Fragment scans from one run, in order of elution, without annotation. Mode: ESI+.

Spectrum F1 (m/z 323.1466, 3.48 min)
111.0829 [12%]
179.1071 [10%]
191.1830 [10%]
229.1962 [10%]
245.1358 [10%]
247.1362 [14%]
247.2498 [11%]
305.2708 [11%]
321.1288 [12%]
323.1477 [100%]

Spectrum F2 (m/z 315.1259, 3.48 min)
111.0200 [26%]
149.0627 [100%]
150.0585 [37%]
165.0975 [30%]
183.1136 [26%]
187.1098 [54%]
219.0943 [27%]
256.1561 [26%]
263.1621 [27%]
313.1614 [32%]

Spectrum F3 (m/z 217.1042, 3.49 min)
95.0809 [28%]
97.0985 [23%]
113.9658 [20%]
116.0712 [17%]
145.1011 [16%]
154.0915 [15%]
156.0824 [14%]
157.0847 [13%]
217.1066 [100%]

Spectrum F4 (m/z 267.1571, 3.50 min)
111.0765 [11%]
125.0625 [15%]
153.1204 [12%]
180.0757 [17%]
187.1148 [10%]
207.1417 [9%]
208.9678 [13%]
209.1146 [11%]
231.2163 [12%]
267.1532 [100%]

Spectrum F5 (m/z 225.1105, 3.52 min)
99.0454 [11%]
101.0601 [21%]
113.0614 [15%]
163.1142 [15%]
182.9817 [13%]
183.0163 [9%]
225.1145 [100%]

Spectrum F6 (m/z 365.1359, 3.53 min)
97.0619 [26%]
142.0219 [24%]
167.0736 [19%]
194.0426 [23%]
231.1498 [23%]
249.1092 [26%]
347.2163 [22%]
349.2087 [20%]
363.1813 [25%]
365.1363 [100%]

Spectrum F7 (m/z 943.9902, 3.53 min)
156.0704 [12%]
179.0766 [17%]
284.0807 [13%]
330.9970 [11%]
421.2576 [11%]
473.2544 [11%]
594.0420 [10%]
636.1022 [10%]
811.2391 [11%]
943.9958 [100%]

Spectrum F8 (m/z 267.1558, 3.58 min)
167.1361 [11%]
169.0875 [16%]
191.0700 [10%]
209.0794 [15%]
209.1152 [9%]
221.1231 [17%]
249.1483 [29%]
250.1980 [11%]
251.1859 [10%]
267.1538 [100%]

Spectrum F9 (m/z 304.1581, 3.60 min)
93.0664 [21%]
109.0620 [28%]
132.0994 [20%]
137.0619 [17%]
207.0805 [21%]
212.1060 [18%]
256.1931 [18%]
258.1167 [19%]
263.1685 [16%]
304.1539 [100%]

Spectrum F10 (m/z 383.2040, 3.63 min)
151.1418 [14%]
157.0999 [18%]
159.1184 [15%]
171.0990 [14%]
243.1845 [17%]
245.0221 [15%]
251.1331 [15%]
288.1305 [18%]
295.1003 [17%]
383.2072 [100%]

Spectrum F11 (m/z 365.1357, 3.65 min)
95.0896 [21%]
122.0281 [20%]
155.1061 [17%]
167.0688 [16%]
183.0975 [16%]
190.1134 [19%]
221.0924 [19%]
275.1539 [16%]
280.1572 [14%]
365.1392 [100%]

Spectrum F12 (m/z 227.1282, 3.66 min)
85.0640 [10%]
93.0704 [21%]
95.0827 [11%]
109.1026 [23%]
121.1007 [13%]
163.1160 [12%]
181.1220 [22%]
184.1026 [14%]
191.1816 [12%]
227.1306 [100%]

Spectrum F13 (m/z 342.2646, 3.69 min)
91.0563 [9%]
95.0835 [12%]
121.0670 [9%]
129.0744 [9%]
143.1012 [9%]
163.0731 [45%]
181.0552 [11%]
262.1465 [10%]
323.1908 [9%]
342.2669 [100%]

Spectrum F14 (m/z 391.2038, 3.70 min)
89.0218 [16%]
149.0232 [20%]
167.0333 [20%]
225.1807 [16%]
232.1335 [16%]
251.1236 [21%]
317.2242 [20%]
389.1756 [17%]
389.2430 [100%]
391.2058 [65%]

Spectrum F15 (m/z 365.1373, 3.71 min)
94.0700 [11%]
117.0894 [14%]
150.1019 [16%]
183.1071 [12%]
225.1119 [14%]
227.1658 [11%]
229.1309 [12%]
331.1856 [18%]
363.1734 [25%]
365.1340 [100%]

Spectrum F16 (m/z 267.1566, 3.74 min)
121.1093 [17%]
127.1150 [17%]
183.1030 [18%]
219.1440 [10%]
227.1015 [18%]
231.1363 [14%]
248.2328 [11%]
249.1393 [13%]
265.1305 [10%]
267.1530 [100%]

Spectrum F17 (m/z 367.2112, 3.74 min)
165.0974 [29%]
166.0930 [26%]
169.1190 [21%]
209.1224 [23%]
267.1564 [74%]
307.1647 [25%]
351.2166 [21%]
365.1454 [100%]
365.2011 [78%]
365.2381 [78%]

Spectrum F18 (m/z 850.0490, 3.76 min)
181.0500 [6%]
229.9273 [5%]
451.9544 [5%]
563.9839 [5%]
655.9734 [11%]
675.9698 [12%]
676.0037 [5%]
808.0015 [100%]
808.9992 [20%]
850.0477 [44%]

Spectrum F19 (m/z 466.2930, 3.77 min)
159.0842 [24%]
225.0404 [26%]
231.1700 [22%]
317.1096 [21%]
376.2796 [22%]
402.2620 [20%]
420.2837 [33%]
448.9854 [21%]
464.2344 [49%]
466.2962 [100%]

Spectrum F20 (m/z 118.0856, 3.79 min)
118.0861 [100%]
118.1235 [19%]

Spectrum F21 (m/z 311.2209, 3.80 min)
127.1098 [39%]
155.1097 [65%]
169.1259 [37%]
211.1705 [89%]
212.1774 [54%]
275.2048 [100%]
293.2155 [78%]
294.2115 [75%]
309.2341 [35%]
311.2246 [89%]

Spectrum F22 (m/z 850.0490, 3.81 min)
247.9334 [5%]
258.9691 [4%]
452.9573 [5%]
563.9554 [5%]
564.9725 [4%]
599.2169 [4%]
675.9903 [14%]
808.0051 [100%]
809.0033 [20%]
850.0468 [22%]

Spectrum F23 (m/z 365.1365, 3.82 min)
153.0618 [62%]
165.0891 [66%]
201.0865 [73%]
211.0974 [87%]
257.1955 [59%]
278.2286 [79%]
287.1644 [100%]
292.1817 [82%]
299.1833 [60%]
363.2160 [67%]

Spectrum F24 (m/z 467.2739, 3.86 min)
211.1288 [11%]
213.1187 [7%]
243.1103 [7%]
252.1729 [7%]
263.1205 [11%]
272.1522 [7%]
291.1998 [10%]
320.1825 [7%]
465.2523 [22%]
467.2732 [100%]

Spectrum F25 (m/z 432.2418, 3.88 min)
93.0636 [6%]
107.0815 [5%]
139.1116 [6%]
194.1134 [5%]
199.1128 [7%]
240.1083 [22%]
304.1189 [17%]
312.2302 [5%]
414.2340 [16%]
432.2419 [100%]

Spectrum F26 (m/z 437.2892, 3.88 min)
101.0583 [7%]
151.0733 [7%]
233.0816 [9%]
251.1608 [10%]
271.2267 [8%]
418.2795 [9%]
431.1516 [6%]
435.2336 [12%]
435.2733 [13%]
437.2890 [100%]

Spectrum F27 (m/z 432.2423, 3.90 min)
151.1112 [35%]
173.1212 [22%]
245.1734 [22%]
257.1872 [29%]
313.2401 [22%]
333.2118 [25%]
379.2961 [21%]
414.2377 [23%]
417.2560 [31%]
432.2443 [100%]

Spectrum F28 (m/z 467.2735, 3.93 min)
99.0422 [6%]
100.9897 [6%]
121.0388 [5%]
247.1398 [7%]
251.1560 [6%]
267.1130 [6%]
309.1543 [7%]
447.2388 [8%]
465.2607 [9%]
467.2735 [100%]

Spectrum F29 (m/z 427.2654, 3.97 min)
105.0741 [5%]
109.0632 [10%]
151.1116 [11%]
167.0707 [7%]
251.1528 [5%]
273.0882 [7%]
291.1993 [7%]
425.2276 [6%]
425.2729 [5%]
427.2668 [100%]

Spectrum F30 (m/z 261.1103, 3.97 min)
110.0709 [28%]
139.1109 [25%]
151.1477 [28%]
200.1973 [20%]
220.1305 [26%]
225.1518 [22%]
243.2043 [22%]
261.1133 [100%]

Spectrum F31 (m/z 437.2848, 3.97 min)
123.0450 [9%]
167.1072 [6%]
205.1311 [8%]
256.1335 [6%]
271.1195 [6%]
418.2220 [6%]
419.2670 [6%]
420.3088 [7%]
435.2572 [11%]
437.2839 [100%]

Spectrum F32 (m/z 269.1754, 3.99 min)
85.0617 [23%]
135.1163 [39%]
139.1054 [21%]
179.1432 [20%]
191.1778 [19%]
198.0738 [19%]
227.0889 [21%]
229.2159 [24%]
251.1608 [17%]
269.1718 [100%]

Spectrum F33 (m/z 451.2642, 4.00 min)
173.0820 [17%]
251.1275 [15%]
264.2130 [15%]
293.2188 [21%]
335.1800 [15%]
393.2193 [23%]
415.2109 [18%]
433.2757 [18%]
449.2175 [19%]
451.2662 [100%]

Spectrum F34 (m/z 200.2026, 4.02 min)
165.1274 [18%]
171.1387 [14%]
183.1411 [9%]
200.2001 [100%]

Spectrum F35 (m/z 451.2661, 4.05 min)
130.0484 [11%]
159.0784 [10%]
189.1115 [11%]
251.1915 [10%]
335.1903 [21%]
367.2055 [11%]
393.2223 [12%]
394.2198 [13%]
449.2522 [44%]
451.2687 [100%]

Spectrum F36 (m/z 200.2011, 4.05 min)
181.1198 [13%]
182.1587 [8%]
183.1391 [10%]
200.2028 [100%]

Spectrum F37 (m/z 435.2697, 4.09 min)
151.1505 [13%]
193.0903 [10%]
301.1753 [12%]
335.2248 [11%]
400.1834 [10%]
401.2255 [9%]
415.2853 [14%]
417.2578 [11%]
433.2474 [26%]
435.2682 [100%]

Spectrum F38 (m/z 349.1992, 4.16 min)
109.1008 [44%]
156.0786 [20%]
173.1152 [73%]
174.1166 [20%]
189.1156 [39%]
195.1363 [56%]
213.1487 [64%]
277.2195 [50%]
295.2269 [84%]
349.1952 [100%]

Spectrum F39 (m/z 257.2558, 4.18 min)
84.0927 [61%]
121.0294 [53%]
121.0978 [60%]
128.1162 [70%]
135.0825 [63%]
149.1172 [28%]
179.1042 [27%]
195.0638 [65%]
212.1965 [100%]
213.2146 [87%]

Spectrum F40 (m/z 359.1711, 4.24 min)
181.0813 [25%]
193.0491 [49%]
239.0590 [100%]
240.0600 [31%]
257.0670 [50%]
258.0681 [27%]
259.0681 [31%]
266.0977 [28%]
299.1068 [56%]
300.1165 [32%]

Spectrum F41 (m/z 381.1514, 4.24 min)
102.0878 [17%]
179.1134 [20%]
235.1489 [18%]
257.1731 [15%]
335.2780 [16%]
336.2374 [15%]
339.1044 [25%]
362.2095 [23%]
365.2669 [23%]
381.1515 [100%]

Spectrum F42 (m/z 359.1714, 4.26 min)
163.0722 [43%]
167.0687 [28%]
211.0621 [24%]
239.0582 [88%]
240.0595 [36%]
257.0644 [100%]
299.1099 [29%]
329.1283 [26%]
341.1537 [33%]
343.1677 [24%]

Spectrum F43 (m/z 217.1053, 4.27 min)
97.1113 [5%]
125.0979 [36%]
129.1250 [11%]
155.0710 [13%]
187.1116 [17%]
193.0029 [5%]
199.1323 [5%]
217.1019 [100%]

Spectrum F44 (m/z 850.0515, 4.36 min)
209.0841 [7%]
227.9260 [6%]
329.9876 [5%]
421.2621 [5%]
431.9500 [9%]
675.9862 [10%]
807.9993 [100%]
808.9977 [31%]
810.0330 [6%]
850.0545 [41%]

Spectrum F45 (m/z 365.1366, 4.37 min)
161.1357 [13%]
165.1253 [11%]
167.0709 [12%]
173.1359 [17%]
179.1440 [13%]
193.1980 [11%]
211.1674 [10%]
305.1398 [10%]
348.2513 [19%]
365.1343 [100%]

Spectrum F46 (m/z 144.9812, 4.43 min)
108.0859 [17%]
121.9662 [100%]
128.0749 [18%]

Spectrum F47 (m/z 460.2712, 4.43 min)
199.0690 [25%]
199.0997 [27%]
237.1190 [24%]
257.2114 [26%]
267.1253 [32%]
320.1917 [25%]
321.2423 [92%]
322.2502 [25%]
458.2695 [38%]
460.2737 [100%]

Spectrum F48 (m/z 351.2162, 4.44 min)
148.1889 [13%]
203.1178 [16%]
223.8410 [17%]
249.1457 [15%]
251.1466 [37%]
291.1889 [46%]
334.2374 [59%]
335.2161 [28%]
349.2007 [100%]
349.2488 [33%]

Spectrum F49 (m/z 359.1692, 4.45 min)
165.0526 [23%]
183.0662 [26%]
211.0597 [28%]
212.0550 [19%]
231.1762 [15%]
239.0622 [23%]
247.1736 [14%]
257.0659 [100%]
275.0731 [22%]
285.8936 [13%]

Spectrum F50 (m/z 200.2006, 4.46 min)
102.0912 [9%]
173.1101 [10%]
181.1633 [5%]
200.2027 [100%]

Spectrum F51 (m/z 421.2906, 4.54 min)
204.1615 [6%]
246.0757 [7%]
248.1393 [6%]
276.1731 [6%]
281.1839 [5%]
300.8328 [5%]
403.2765 [13%]
419.2528 [14%]
419.2709 [16%]
421.2919 [100%]

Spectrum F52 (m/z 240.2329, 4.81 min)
123.1104 [5%]
149.1384 [6%]
161.1317 [5%]
163.0739 [7%]
201.1114 [5%]
201.1844 [6%]
201.2212 [8%]
223.2116 [8%]
227.1384 [7%]
240.2348 [100%]

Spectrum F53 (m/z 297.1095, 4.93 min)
159.1166 [20%]
165.1625 [24%]
177.1687 [46%]
202.1687 [20%]
239.2442 [35%]
255.2442 [19%]
257.2514 [42%]
275.2552 [19%]
279.2184 [25%]
297.1111 [100%]

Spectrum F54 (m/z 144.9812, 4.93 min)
121.9656 [72%]
144.9785 [100%]

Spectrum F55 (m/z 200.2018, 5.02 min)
171.0676 [12%]
175.1637 [4%]
200.1980 [100%]

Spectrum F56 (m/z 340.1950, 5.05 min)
91.0547 [24%]
104.9631 [29%]
165.1321 [24%]
185.0266 [21%]
201.1355 [21%]
283.1885 [22%]
299.1665 [73%]
317.1791 [100%]
318.1828 [27%]
338.2695 [24%]

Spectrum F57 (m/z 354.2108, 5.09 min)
105.0695 [8%]
125.0921 [11%]
199.0420 [9%]
251.1600 [7%]
262.1892 [7%]
313.1822 [54%]
314.1984 [13%]
331.1961 [100%]
332.1958 [10%]
351.1546 [12%]

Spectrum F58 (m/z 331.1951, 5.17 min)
95.0489 [18%]
95.0848 [17%]
161.1304 [18%]
271.2707 [22%]
292.2717 [18%]
294.2766 [100%]
295.2773 [28%]
312.2957 [25%]
314.1564 [17%]
329.1490 [21%]

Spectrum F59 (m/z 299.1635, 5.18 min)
127.1063 [89%]
144.1369 [100%]
177.1738 [67%]
227.1998 [60%]
235.1979 [80%]
236.2401 [88%]
237.2225 [55%]
241.1897 [59%]
257.2486 [61%]
279.2299 [75%]

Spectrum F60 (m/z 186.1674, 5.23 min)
100.0754 [19%]
128.1069 [100%]
129.1121 [14%]
142.1233 [51%]
149.1308 [15%]
156.1376 [36%]
161.1246 [16%]
170.1561 [25%]
182.1567 [35%]
186.1661 [79%]

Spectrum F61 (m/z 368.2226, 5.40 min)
97.0652 [19%]
158.0761 [19%]
167.1067 [19%]
268.2610 [91%]
305.2093 [18%]
327.2025 [29%]
328.2003 [27%]
345.2091 [100%]
346.2148 [35%]
349.2379 [34%]

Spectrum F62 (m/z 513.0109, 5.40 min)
206.9829 [100%]
282.9907 [22%]
284.9834 [14%]
358.9965 [33%]
360.9985 [11%]
371.2683 [8%]
435.0071 [7%]
437.0058 [13%]
511.0082 [10%]
513.0088 [35%]

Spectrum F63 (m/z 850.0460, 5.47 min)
327.2488 [19%]
371.2774 [7%]
407.2037 [15%]
451.2355 [11%]
543.9563 [5%]
563.9655 [8%]
675.9832 [13%]
808.0013 [100%]
809.0025 [16%]
850.0473 [47%]

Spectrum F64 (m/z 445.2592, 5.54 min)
89.0587 [8%]
133.0858 [14%]
195.1264 [26%]
196.1289 [5%]
305.2699 [46%]
306.2742 [11%]
349.2956 [100%]
350.3008 [25%]
366.3217 [15%]
367.3272 [7%]

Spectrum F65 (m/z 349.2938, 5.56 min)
85.0994 [4%]
89.0591 [24%]
133.0878 [23%]
177.1145 [12%]
178.1200 [4%]
195.1219 [40%]
196.1288 [11%]
243.2330 [4%]
259.2104 [4%]
349.2980 [100%]

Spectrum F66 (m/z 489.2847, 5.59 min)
89.0607 [6%]
195.1257 [8%]
196.1275 [6%]
239.1519 [9%]
349.2932 [100%]
350.2998 [29%]
351.3129 [8%]
393.3204 [5%]
419.1697 [11%]
460.2072 [7%]

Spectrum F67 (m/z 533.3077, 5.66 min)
89.0610 [11%]
133.0840 [11%]
177.1092 [6%]
200.2166 [5%]
239.1487 [16%]
283.1763 [6%]
393.3193 [100%]
394.3250 [28%]
395.3364 [5%]
454.3709 [10%]

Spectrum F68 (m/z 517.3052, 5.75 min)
89.0600 [4%]
130.0616 [6%]
133.0884 [5%]
177.1132 [12%]
243.2277 [8%]
257.0768 [4%]
283.1734 [20%]
437.3479 [100%]
438.3530 [31%]
455.3591 [5%]

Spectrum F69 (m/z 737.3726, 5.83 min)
175.1334 [15%]
296.2950 [29%]
297.3098 [28%]
444.1920 [14%]
617.4168 [22%]
642.2623 [13%]
657.4796 [49%]
658.4904 [15%]
659.4852 [18%]
737.3668 [100%]

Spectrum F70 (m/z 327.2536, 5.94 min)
95.0797 [12%]
101.0592 [10%]
117.0543 [95%]
157.1032 [9%]
189.1271 [11%]
193.1237 [10%]
268.2632 [9%]
307.2769 [13%]
309.2581 [9%]
327.2494 [100%]

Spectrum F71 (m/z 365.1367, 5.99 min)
93.0682 [6%]
133.0856 [14%]
172.1147 [5%]
173.0840 [7%]
233.1984 [6%]
273.2225 [6%]
309.2013 [6%]
311.2318 [10%]
329.2444 [13%]
365.1398 [100%]

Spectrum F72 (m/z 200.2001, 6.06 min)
88.0804 [25%]
95.0850 [33%]
97.0624 [18%]
109.1040 [19%]
131.1055 [18%]
163.1477 [53%]
165.1590 [26%]
181.1592 [100%]
183.1073 [18%]

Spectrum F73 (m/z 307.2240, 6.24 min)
91.0534 [8%]
107.0473 [6%]
107.0659 [8%]
135.1157 [6%]
179.1390 [6%]
239.1907 [6%]
277.2091 [8%]
282.1754 [8%]
305.2470 [11%]
307.2228 [100%]

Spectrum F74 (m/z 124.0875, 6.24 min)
123.0815 [10%]
123.1224 [21%]
123.9622 [7%]
124.0885 [100%]

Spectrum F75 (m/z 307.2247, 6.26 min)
95.0870 [11%]
99.0782 [9%]
165.1283 [10%]
217.1937 [15%]
251.2094 [10%]
260.2150 [8%]
272.1765 [12%]
305.2147 [9%]
305.2442 [19%]
307.2213 [100%]

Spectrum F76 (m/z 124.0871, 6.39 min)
81.0660 [3%]
124.0867 [100%]

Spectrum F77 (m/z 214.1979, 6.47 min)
101.0610 [100%]
107.0846 [40%]
127.0992 [34%]
139.1503 [33%]
153.1307 [21%]
170.1533 [63%]
182.1581 [26%]
196.1512 [34%]
196.1788 [37%]
210.1876 [35%]

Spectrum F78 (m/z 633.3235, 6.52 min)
133.0872 [1%]
239.0876 [1%]
333.2366 [3%]
337.1063 [3%]
513.3741 [9%]
514.3754 [2%]
553.3710 [2%]
553.4312 [3%]
631.3741 [2%]
633.3218 [100%]

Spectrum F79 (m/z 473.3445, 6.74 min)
89.0603 [5%]
133.0864 [8%]
195.1241 [24%]
196.1259 [2%]
285.2812 [3%]
391.3420 [100%]
392.3465 [25%]
393.3471 [6%]
471.2365 [14%]
473.3436 [14%]

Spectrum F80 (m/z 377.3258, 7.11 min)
95.0487 [12%]
133.0871 [38%]
177.1179 [14%]
195.1207 [100%]
196.1269 [11%]
203.1788 [11%]
271.2643 [10%]
317.1953 [9%]
334.1784 [9%]
337.2962 [14%]

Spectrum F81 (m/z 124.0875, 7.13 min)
123.9650 [25%]
124.0401 [5%]
124.0871 [100%]

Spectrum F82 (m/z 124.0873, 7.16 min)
123.1190 [7%]
123.9641 [13%]
124.0864 [100%]

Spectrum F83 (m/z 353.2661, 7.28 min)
109.0955 [23%]
163.1478 [16%]
215.1745 [15%]
263.2389 [21%]
285.2593 [18%]
306.1529 [20%]
315.2721 [20%]
351.2161 [31%]
351.2735 [25%]
353.2711 [100%]

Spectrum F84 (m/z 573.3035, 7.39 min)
117.0924 [2%]
133.0847 [3%]
283.1771 [3%]
299.2966 [3%]
300.3017 [2%]
453.3553 [2%]
493.3474 [2%]
493.4082 [40%]
494.4146 [10%]
573.3032 [100%]

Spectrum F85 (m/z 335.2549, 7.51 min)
107.0865 [2%]
153.0838 [2%]
155.1092 [2%]
162.1028 [1%]
167.1404 [2%]
213.1675 [1%]
215.1827 [2%]
305.2460 [2%]
333.1877 [1%]
335.2545 [100%]

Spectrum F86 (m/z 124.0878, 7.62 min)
123.9624 [16%]
124.0867 [100%]

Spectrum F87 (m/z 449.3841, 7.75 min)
89.0586 [10%]
133.0874 [30%]
151.1030 [4%]
177.1139 [28%]
193.1220 [5%]
239.1518 [44%]
240.1562 [9%]
405.3614 [4%]
447.3101 [5%]
449.3880 [100%]

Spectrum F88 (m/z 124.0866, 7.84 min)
115.9644 [4%]
124.0866 [100%]

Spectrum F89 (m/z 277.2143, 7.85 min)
133.1619 [2%]
150.1357 [6%]
167.1010 [10%]
233.1248 [11%]
260.2447 [7%]
275.2836 [6%]
277.2132 [100%]

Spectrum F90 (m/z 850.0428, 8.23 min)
214.1080 [5%]
319.9388 [5%]
331.1846 [5%]
543.9724 [8%]
563.9611 [9%]
675.9852 [29%]
808.0059 [100%]
809.0181 [14%]
810.0044 [7%]
847.5797 [8%]

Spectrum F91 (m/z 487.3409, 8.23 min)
125.1325 [15%]
134.0935 [17%]
149.1311 [13%]
161.1315 [14%]
202.0958 [13%]
239.2670 [15%]
329.2357 [17%]
330.1580 [13%]
485.3795 [32%]
487.3337 [100%]

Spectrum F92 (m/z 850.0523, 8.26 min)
169.1036 [6%]
443.2700 [9%]
543.9529 [7%]
563.9741 [7%]
675.9793 [20%]
693.9910 [6%]
808.0083 [100%]
809.0070 [32%]
847.5615 [7%]
850.0519 [24%]

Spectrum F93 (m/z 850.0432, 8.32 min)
175.1329 [5%]
268.2419 [5%]
411.9517 [6%]
437.2070 [5%]
583.9855 [5%]
675.9937 [20%]
807.9999 [100%]
809.0092 [27%]
810.0218 [7%]
850.0513 [65%]

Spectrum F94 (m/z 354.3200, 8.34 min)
95.0174 [18%]
167.1207 [18%]
185.1885 [20%]
219.2077 [25%]
312.3261 [20%]
328.2922 [18%]
331.3028 [100%]
332.3002 [36%]
349.3143 [19%]
352.3575 [19%]

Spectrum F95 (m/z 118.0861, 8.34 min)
80.9402 [19%]
118.0879 [100%]

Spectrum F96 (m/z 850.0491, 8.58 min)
232.9182 [4%]
299.9352 [6%]
319.9360 [5%]
543.9691 [6%]
675.9701 [8%]
676.0273 [4%]
694.0018 [4%]
808.0038 [100%]
809.0211 [20%]
850.0488 [33%]

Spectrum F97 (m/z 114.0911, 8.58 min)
88.1037 [4%]
114.0904 [100%]

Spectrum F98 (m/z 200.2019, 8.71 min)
139.0781 [100%]
155.1057 [92%]
157.0359 [68%]
165.1655 [47%]
184.0739 [99%]

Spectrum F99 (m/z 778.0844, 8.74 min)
117.0912 [17%]
175.1332 [11%]
233.1719 [16%]
449.9642 [10%]
561.9752 [10%]
693.9943 [100%]
695.0022 [13%]
736.0428 [31%]
737.0417 [13%]
778.0897 [47%]

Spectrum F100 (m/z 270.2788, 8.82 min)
113.0646 [63%]
151.1124 [72%]
158.1529 [38%]
167.1767 [48%]
169.1285 [60%]
201.1968 [47%]
223.2096 [100%]
235.2093 [76%]
251.1358 [58%]
267.8184 [36%]

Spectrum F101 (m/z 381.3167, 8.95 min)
137.1352 [13%]
161.1399 [17%]
169.1202 [15%]
173.0943 [66%]
174.0979 [20%]
340.3590 [15%]
361.2483 [11%]
364.3100 [22%]
379.2943 [13%]
381.3152 [100%]

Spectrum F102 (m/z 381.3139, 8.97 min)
113.1300 [5%]
155.0850 [8%]
169.1229 [100%]
170.1282 [6%]
173.0965 [53%]
174.1048 [9%]
181.1580 [6%]
189.1695 [7%]
267.2010 [6%]
381.3160 [69%]

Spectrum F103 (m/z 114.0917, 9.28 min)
114.0291 [16%]
114.0909 [100%]
114.1367 [10%]

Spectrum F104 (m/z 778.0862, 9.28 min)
281.2427 [11%]
297.9316 [8%]
348.9798 [8%]
400.3195 [7%]
449.9561 [9%]
561.9822 [15%]
693.9904 [100%]
694.9908 [14%]
736.0481 [35%]
778.0800 [51%]

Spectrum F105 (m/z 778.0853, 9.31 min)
175.1333 [5%]
317.9305 [5%]
541.9597 [7%]
561.9679 [8%]
693.9875 [100%]
694.9972 [13%]
736.0393 [45%]
737.0288 [4%]
738.0569 [5%]
778.0853 [28%]

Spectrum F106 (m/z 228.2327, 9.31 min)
95.0841 [21%]
200.0840 [23%]
228.2343 [100%]

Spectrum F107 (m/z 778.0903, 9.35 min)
117.0879 [8%]
253.2220 [9%]
429.9450 [21%]
449.9604 [8%]
541.9644 [11%]
561.9608 [20%]
693.9885 [100%]
694.9922 [22%]
736.0409 [19%]
778.0797 [58%]

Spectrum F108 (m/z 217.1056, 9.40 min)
159.9723 [12%]
215.0597 [17%]
217.1027 [100%]

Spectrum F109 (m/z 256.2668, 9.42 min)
97.0625 [72%]
113.0475 [83%]
120.0413 [88%]
128.1089 [100%]
181.0868 [90%]
247.2980 [31%]

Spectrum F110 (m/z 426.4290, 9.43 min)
180.9930 [11%]
199.1679 [13%]
235.1590 [12%]
336.3297 [16%]
361.3101 [13%]
385.3484 [26%]
386.3442 [18%]
409.4130 [18%]
424.3775 [13%]
426.4350 [100%]

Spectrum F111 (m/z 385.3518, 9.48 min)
103.0332 [67%]
116.9697 [54%]
117.0901 [68%]
123.0855 [100%]
135.1133 [54%]
212.0610 [60%]
238.1354 [91%]
271.2779 [64%]
338.1996 [67%]
338.3680 [73%]

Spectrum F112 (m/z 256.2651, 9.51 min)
237.1622 [100%]
239.1279 [38%]

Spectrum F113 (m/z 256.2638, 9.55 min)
100.0736 [86%]
111.0472 [94%]
224.8378 [22%]
230.2501 [61%]
238.1766 [81%]
238.2214 [100%]
239.1269 [58%]

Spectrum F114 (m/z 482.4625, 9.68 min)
226.2133 [100%]
227.2092 [13%]
244.2239 [54%]
245.2320 [23%]
254.2473 [29%]
272.2577 [18%]
282.2792 [45%]
283.2858 [25%]
300.2919 [18%]
482.4587 [13%]

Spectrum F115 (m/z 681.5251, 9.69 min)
99.0772 [8%]
125.1328 [11%]
155.1144 [7%]
163.1076 [7%]
173.1590 [8%]
187.0079 [8%]
253.2147 [13%]
339.2948 [9%]
662.6201 [9%]
681.5217 [100%]

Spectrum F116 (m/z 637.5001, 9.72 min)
193.1546 [2%]
215.0193 [3%]
231.2096 [2%]
287.0450 [2%]
449.2859 [2%]
633.5814 [2%]
634.5822 [2%]
635.3773 [2%]
635.4698 [2%]
637.5028 [100%]

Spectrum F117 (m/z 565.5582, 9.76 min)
281.2963 [31%]
282.2799 [94%]
283.2846 [22%]
296.2905 [9%]
299.3105 [14%]
309.3293 [18%]
310.3115 [100%]
311.3090 [17%]
327.3365 [25%]
550.5184 [9%]

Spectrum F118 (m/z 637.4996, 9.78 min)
157.0858 [9%]
207.1629 [7%]
254.1478 [6%]
279.2016 [6%]
302.2587 [6%]
341.3023 [10%]
396.3035 [6%]
418.2620 [6%]
635.3080 [7%]
637.4962 [100%]

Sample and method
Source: Homo sapiens
Instrument: maXis
Study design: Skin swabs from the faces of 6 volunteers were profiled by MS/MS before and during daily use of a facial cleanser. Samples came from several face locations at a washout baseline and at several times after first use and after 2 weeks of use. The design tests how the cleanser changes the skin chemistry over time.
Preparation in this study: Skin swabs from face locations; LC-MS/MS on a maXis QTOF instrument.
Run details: treatment: Colgate facial cleanser; material: facial skin swab; time: day 14, 24 hours after use
Study: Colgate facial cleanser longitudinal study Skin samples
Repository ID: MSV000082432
